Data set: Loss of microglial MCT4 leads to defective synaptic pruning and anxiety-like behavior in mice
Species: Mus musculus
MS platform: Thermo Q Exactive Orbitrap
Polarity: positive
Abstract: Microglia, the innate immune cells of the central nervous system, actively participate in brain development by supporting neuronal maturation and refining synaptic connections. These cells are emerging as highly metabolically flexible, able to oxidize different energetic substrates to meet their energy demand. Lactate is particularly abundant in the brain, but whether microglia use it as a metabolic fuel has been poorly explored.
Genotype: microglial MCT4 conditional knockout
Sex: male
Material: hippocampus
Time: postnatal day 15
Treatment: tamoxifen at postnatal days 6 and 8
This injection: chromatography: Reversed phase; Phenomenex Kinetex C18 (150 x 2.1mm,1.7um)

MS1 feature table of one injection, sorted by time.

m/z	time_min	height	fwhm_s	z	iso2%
122.925	2.90	2.5e4	3	-	-
103.955	2.90	2.3e4	5	-	-
383.331	2.90	1.9e4	4	1	-
84.057	2.90	1.6e4	5	-	-
762.508	2.90	1.4e4	16	-	-
90.977	2.90	1.3e4	2	-	-
411.363	2.90	1.1e4	3	-	-
106.951	2.90	9.0e3	4	-	-
836.522	2.90	7.7e3	9	1	-
381.316	2.90	6.7e3	3	1	-
412.366	2.90	5.1e3	4	-	-
284.295	2.90	3.7e3	5	-	-
89.953	2.90	2.8e3	6	-	-
84.911	2.90	2.8e3	7	-	-
85.281	2.90	2.7e3	3	-	-
132.035	2.90	2.2e3	2	-	-
401.728	2.90	2.0e3	5	-	-
860.615	2.90	1.9e3	12	-	-
125.084	2.90	1.8e3	7	-	-
74.071	2.91	3.3e4	2	-	-
152.022	2.91	4.1e3	6	-	-
88.112	2.91	2.0e3	3	-	-
169.978	2.91	1.6e3	6	-	-
86.097	2.92	2.6e4	3	-	-
120.048	2.92	2.2e3	5	-	-
81.988	2.92	2.1e3	3	-	-
120.026	2.92	2.0e3	4	-	-
105.043	2.94	8.2e4	4	-	-
84.058	2.94	1.2e4	4	-	-
87.836	2.94	3.0e3	6	-	-
89.953	2.94	2.3e3	5	-	-
83.279	2.94	2.1e3	7	-	-
92.732	2.94	1.9e3	6	-	-
211.131	2.94	1.8e3	9	-	-
84.066	2.94	1.7e3	3	-	-
146.981	2.95	3.0e5	4	-	-
369.352	2.95	4.0e4	8	1	-
270.279	2.95	3.4e4	3	1	-
848.558	2.95	1.1e4	3	1	-
821.530	2.95	6.6e3	4	-	-
173.079	2.95	6.2e3	5	-	-
530.325	2.95	5.2e3	5	-	-
123.100	2.95	2.1e3	15	-	-
189.053	2.95	2.0e3	4	-	-
139.050	2.95	1.8e3	13	-	-
69.045	2.95	7.3e4	5	-	-
228.196	2.95	5.9e3	2	-	-
226.180	2.95	4.9e3	3	-	-
244.191	2.95	4.5e3	3	-	-
110.522	2.95	4.0e3	4	-	-
101.075	2.95	2.9e3	9	-	-
838.532	2.98	1.7e3	7	-	-
170.097	2.99	2.9e5	23	-	-
140.082	2.99	3.7e4	4	-	-
83.058	2.99	1.3e4	2	-	-
120.056	2.99	4.6e3	4	-	-
104.107	3.00	7.2e4	2	1	-
79.990	3.00	3.3e4	3	-	-
258.900	3.00	7.5e3	4	-	-
763.511	3.00	5.5e3	16	-	-
122.547	3.00	4.2e3	3	-	-
334.311	3.00	2.5e3	4	-	-
426.823	3.00	2.3e3	12	-	-
644.591	3.00	1.8e3	9	-	-
146.981	3.01	4.6e5	5	-	-
122.925	3.01	3.3e4	4	-	-
103.955	3.01	3.3e4	3	-	-
86.097	3.01	3.3e4	2	-	-
74.071	3.01	3.0e4	3	-	-
74.097	3.01	1.9e4	4	-	-
90.977	3.01	1.9e4	2	-	-
105.954	3.01	1.4e4	3	-	-
137.046	3.01	1.1e4	21	-	-
106.951	3.01	9.3e3	4	-	-
144.977	3.01	8.5e3	3	-	-
90.065	3.01	8.2e3	5	-	-
772.528	3.01	7.0e3	20	-	-
290.847	3.01	5.6e3	3	-	-
84.945	3.01	4.3e3	6	-	-
87.399	3.01	4.1e3	7	-	-
107.070	3.01	3.4e3	19	-	-
85.169	3.01	3.4e3	4	-	-
550.629	3.01	3.2e3	5	-	-
464.317	3.01	2.9e3	4	-	-
136.048	3.01	2.7e3	3	-	-
98.512	3.01	2.4e3	7	-	-
89.953	3.01	2.4e3	5	-	-
831.571	3.01	2.3e3	10	-	-
84.395	3.01	2.2e3	10	-	-
795.610	3.01	1.8e3	7	-	-
230.140	3.01	1.8e3	11	-	-
87.174	3.01	1.7e3	12	-	-
101.071	3.01	4.3e5	32	-	-
366.374	3.01	5.5e4	3	1	-
84.058	3.01	1.5e4	4	-	-
270.279	3.01	8.0e3	3	-	-
256.264	3.01	3.4e3	5	-	-
284.295	3.02	4.1e4	2	1	-
342.337	3.02	3.0e3	5	-	-
401.728	3.02	2.5e3	4	-	-
283.263	3.02	1.9e3	4	-	-
110.522	3.03	5.1e3	4	-	-
296.295	3.04	1.5e4	3	-	-
179.093	3.04	4.9e3	4	-	-
101.067	3.04	2.9e3	6	-	-
748.529	3.05	1.3e5	14	1	14
153.139	3.05	9.9e4	5	-	-
774.544	3.05	5.9e4	11	1	14
384.348	3.05	1.9e4	3	1	-
338.342	3.05	1.5e4	3	1	-
820.527	3.05	1.1e4	3	-	-
328.321	3.05	8.7e3	2	-	-
87.062	3.05	7.0e3	7	-	-
753.563	3.05	6.7e3	20	-	-
83.168	3.05	6.4e3	9	-	-
788.522	3.05	6.0e3	14	-	-
771.514	3.05	5.4e3	6	-	-
81.505	3.05	4.3e3	8	-	-
773.531	3.05	4.3e3	8	-	-
666.604	3.05	4.1e3	5	-	-
89.841	3.05	4.0e3	5	-	-
90.177	3.05	3.7e3	7	-	-
87.399	3.05	3.7e3	3	-	-
85.169	3.05	3.2e3	3	-	-
87.836	3.05	3.1e3	5	-	-
81.617	3.05	3.0e3	11	-	-
86.058	3.05	2.9e3	6	-	-
856.582	3.05	2.6e3	8	-	-
83.280	3.05	2.6e3	7	-	-
130.086	3.05	2.5e3	5	-	-
342.861	3.05	2.5e3	9	-	-
783.071	3.05	2.3e3	6	-	-
103.075	3.05	2.1e3	18	-	-
199.015	3.05	2.1e3	12	-	-
92.732	3.05	1.9e3	7	-	-
393.740	3.05	1.8e3	5	-	-
85.057	3.05	1.8e3	12	-	-
110.018	3.05	1.7e3	3	-	-
78.503	3.05	1.7e3	16	-	-
103.955	3.06	2.2e4	3	-	-
144.977	3.06	5.1e3	5	-	-
144.989	3.06	4.6e3	9	-	-
664.458	3.06	3.9e3	7	-	-
132.056	3.06	2.4e3	6	-	-
397.325	3.06	2.4e3	8	-	-
794.568	3.06	2.0e3	7	-	-
127.087	3.06	1.7e3	6	-	-
113.964	3.06	1.9e3	4	-	-
84.057	3.07	1.2e4	2	-	-
628.195	3.07	7.0e3	2	-	-
681.484	3.08	2.5e3	7	-	-
114.055	3.09	1.9e3	15	-	-
156.042	3.10	5.6e3	4	-	-
399.326	3.10	5.1e3	3	-	-
153.139	3.11	9.4e4	3	-	-
74.071	3.11	4.0e4	4	-	-
74.097	3.11	1.9e4	7	-	-
132.033	3.11	3.6e3	4	-	-
114.066	3.12	7.7e4	3	-	-
84.045	3.12	3.5e4	9	-	-
86.096	3.12	2.5e4	3	-	-
663.454	3.12	7.6e3	9	-	-
138.058	3.12	3.7e3	9	-	-
84.731	3.12	3.4e3	8	-	-
89.841	3.12	3.2e3	11	-	-
732.609	3.12	2.9e3	3	-	-
84.945	3.12	2.7e3	3	-	-
685.437	3.12	2.7e3	6	-	-
83.280	3.12	2.5e3	15	-	-
91.006	3.12	2.4e3	10	-	-
213.983	3.12	2.3e3	18	-	-
81.617	3.12	2.3e3	6	-	-
680.481	3.13	5.2e3	6	-	-
81.505	3.13	3.3e3	4	-	-
155.155	3.13	2.8e3	4	-	-
174.938	3.13	2.7e3	8	-	-
120.081	3.13	2.0e3	12	-	-
454.293	3.13	2.0e3	10	-	-
302.215	3.13	1.9e3	4	-	-
799.546	3.14	1.4e4	5	-	-
144.977	3.14	8.3e3	4	-	-
365.321	3.14	8.3e3	2	-	-
290.847	3.14	6.7e3	5	-	-
110.522	3.14	5.3e3	6	-	-
426.823	3.14	5.3e3	3	-	-
523.359	3.14	4.6e3	14	-	-
410.849	3.14	4.1e3	5	-	-
510.784	3.14	3.6e3	5	-	-
478.836	3.14	3.2e3	5	-	-
866.528	3.14	2.8e3	4	-	-
442.797	3.14	2.8e3	9	-	-
801.548	3.14	2.5e3	5	-	-
85.169	3.14	2.3e3	3	-	-
172.957	3.14	2.2e3	11	-	-
85.076	3.14	1.8e3	4	-	-
381.316	3.15	1.3e4	4	1	-
101.068	3.16	3.5e3	4	-	-
84.044	3.17	4.2e4	2	-	-
846.542	3.17	3.7e3	12	1	-
779.579	3.17	2.2e3	6	-	-
